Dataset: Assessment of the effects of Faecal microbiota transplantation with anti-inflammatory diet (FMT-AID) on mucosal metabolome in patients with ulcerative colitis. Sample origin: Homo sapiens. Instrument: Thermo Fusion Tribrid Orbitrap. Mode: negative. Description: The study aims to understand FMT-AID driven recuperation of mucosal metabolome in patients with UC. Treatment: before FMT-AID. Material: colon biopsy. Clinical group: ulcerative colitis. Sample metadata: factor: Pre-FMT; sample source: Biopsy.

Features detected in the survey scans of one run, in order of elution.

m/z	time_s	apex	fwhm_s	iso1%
230.997	717	6.9e4	36	-
102.932	717	6.8e4	55	-
133.923	717	5.0e4	60	-
144.904	717	3.5e4	14	-
259.028	717	3.1e4	48	-
159.947	717	2.1e4	37	-
367.159	717	2.1e4	28	-
100.922	717	1.6e4	46	-
172.991	717	1.4e4	36	-
336.895	717	1.4e4	9	-
253.919	717	1.3e4	66	-
156.996	717	1.2e4	46	-
278.875	717	1.0e4	14	-
437.055	717	9.7e3	18	-
596.293	717	9.5e3	27	-
439.071	717	9.3e3	12	-
213.964	717	9.0e3	21	-
281.143	717	8.5e3	18	-
198.923	719	9.7e4	12	-
154.933	719	8.1e4	12	-
132.942	719	7.5e4	50	-
440.889	719	7.3e4	36	-
154.974	719	6.7e4	37	-
260.916	719	5.9e4	46	-
266.910	719	5.8e4	12	-
188.894	719	5.7e4	12	-
200.920	719	4.9e4	16	-
190.891	719	4.9e4	14	-
138.871	719	4.5e4	11	-
156.930	719	4.4e4	16	-
138.869	719	4.3e4	12	-
202.918	719	4.1e4	12	-
110.943	719	3.8e4	12	-
158.928	719	3.5e4	12	-
328.881	719	3.4e4	11	-
268.907	719	3.3e4	11	-
184.858	719	3.2e4	12	-
334.898	719	3.0e4	12	-
146.901	719	3.0e4	14	-
256.881	719	2.6e4	9	-
204.957	719	2.3e4	39	-
402.885	719	2.3e4	12	-
258.878	719	2.2e4	12	-
270.906	719	2.0e4	11	-
100.926	719	1.9e4	32	-
192.890	719	1.9e4	11	-
606.275	719	1.9e4	32	-
112.940	719	1.9e4	14	-
100.935	719	1.8e4	30	-
330.878	719	1.8e4	12	-
308.970	719	1.6e4	14	-
570.847	719	1.5e4	30	-
148.900	719	1.5e4	9	-
332.877	719	1.4e4	7	-
404.882	719	1.4e4	11	-
114.939	719	1.3e4	12	-
392.870	719	1.3e4	27	-
100.914	719	1.3e4	7	-
326.866	719	1.2e4	9	-
324.869	719	1.2e4	7	-
243.033	719	1.1e4	41	-
327.921	719	1.0e4	60	-
379.922	719	9.9e3	36	-
188.986	719	9.7e3	20	-
388.874	719	9.6e3	27	-
117.919	721	6.7e4	55	-
166.994	721	3.4e4	32	-
261.008	721	3.3e4	41	-
294.954	721	3.1e4	25	-
390.874	721	3.0e4	32	-
174.827	721	2.8e4	14	-
140.868	721	2.2e4	7	-
176.826	721	2.2e4	14	-
216.977	721	1.8e4	21	-
115.934	721	1.7e4	28	-
130.960	721	1.6e4	44	-
396.868	721	1.5e4	9	-
355.167	721	1.3e4	39	-
83.931	721	1.3e4	36	-
266.919	721	1.1e4	36	-
68.996	721	1.1e4	101	-
264.935	721	8.1e3	18	-
230.956	723	9.2e4	52	-
174.829	723	6.5e4	14	-
328.904	723	4.1e4	36	-
262.912	723	2.6e4	41	-
280.938	723	1.7e4	32	-
136.894	723	1.6e4	50	-
130.947	723	1.6e4	36	-
414.890	723	1.3e4	28	-
100.945	723	1.3e4	28	-
197.852	723	1.2e4	7	-
334.969	723	1.1e4	18	-
246.075	724	4.7e4	25	-
242.976	724	3.3e4	27	-
194.906	724	2.9e4	46	-
287.612	724	2.0e4	20	-
130.941	724	1.7e4	39	-
172.958	724	1.6e4	20	-
330.899	724	1.6e4	36	-
294.885	724	1.5e4	78	-
218.964	724	1.4e4	18	-
288.937	724	1.2e4	44	-
526.849	724	1.1e4	32	-
262.070	724	1.0e4	18	-
638.835	724	9.9e3	23	-
464.878	724	9.8e3	20	-
334.906	724	8.8e3	16	-
209.919	724	8.2e3	16	-
386.862	724	7.3e3	11	-
152.978	726	7.3e4	53	-
446.906	726	6.8e4	39	-
508.876	726	4.4e4	36	-
315.127	726	2.2e4	21	-
323.125	726	1.5e4	16	-
224.062	726	1.3e4	21	-
482.877	726	1.2e4	21	-
117.936	726	1.1e4	34	-
395.909	726	1.1e4	14	-
396.877	726	1.0e4	37	-
244.948	726	1.0e4	39	-
198.932	728	5.2e4	39	-
185.038	728	3.7e4	21	-
368.890	728	3.5e4	62	-
396.891	728	2.3e4	32	-
238.078	728	1.5e4	23	-
251.031	728	1.5e4	21	-
182.900	728	1.4e4	50	-
216.922	728	1.3e4	30	-
247.065	728	1.2e4	20	-
266.053	728	1.1e4	25	-
550.865	728	9.8e3	12	-
420.907	728	9.3e3	20	-
246.062	728	9.2e3	14	-
233.067	728	9.0e3	12	-
254.073	728	8.8e3	9	-
312.858	728	7.9e3	12	-
267.044	730	7.5e4	28	23
192.993	730	6.3e4	27	-
232.915	730	5.9e4	84	-
266.036	730	5.2e4	28	23
233.057	730	2.7e4	25	-
185.911	730	2.6e4	32	-
284.878	730	2.3e4	27	-
160.977	730	2.2e4	61	-
266.018	730	2.2e4	20	-
320.953	730	2.0e4	25	-
582.881	730	1.7e4	27	-
236.026	730	1.6e4	21	-
246.577	730	1.5e4	16	-
115.907	730	1.5e4	30	-
248.073	730	1.5e4	28	-
202.961	730	1.4e4	30	-
430.860	730	1.2e4	57	-
197.963	730	9.1e3	20	-
130.957	730	6.4e3	32	-
202.997	732	8.7e4	28	18
231.052	732	4.5e4	27	21
270.971	732	3.7e4	27	-
514.894	732	3.3e4	34	-
258.021	732	1.7e4	27	-
240.075	732	1.3e4	20	-
164.998	732	1.1e4	25	-
362.873	732	1.1e4	69	-
169.014	732	1.0e4	20	-
520.910	732	9.4e3	18	-
114.056	732	7.8e3	27	-
215.922	733	1.0e5	30	-
328.890	733	2.2e4	36	-
234.912	733	2.0e4	80	-
142.929	733	1.7e4	64	-
178.963	733	9.8e3	48	-
112.972	733	9.3e3	43	-
336.856	733	8.6e3	27	-
181.977	733	8.3e3	14	-
357.922	733	7.7e3	32	-
179.071	733	6.7e3	21	-
300.902	735	4.2e4	75	-
576.864	735	2.3e4	37	-
436.877	735	1.8e4	48	-
302.899	735	1.7e4	66	-
374.907	735	1.7e4	48	-
188.903	735	1.6e4	32	-
115.923	735	1.6e4	43	-
174.960	735	1.4e4	68	-
112.988	735	1.3e4	48	-
370.887	735	1.3e4	64	-
644.852	735	1.2e4	25	-
174.002	735	1.0e4	71	-
282.029	735	8.5e3	37	-
140.986	737	9.8e4	62	-
207.968	737	2.0e4	52	-
254.054	737	1.9e4	30	-
452.923	737	1.7e4	36	-
240.929	737	1.3e4	71	-
504.865	737	1.1e4	57	-
314.055	737	1.1e4	28	-
308.916	737	9.8e3	46	-
252.039	737	8.7e3	12	-
177.903	737	8.1e3	32	-
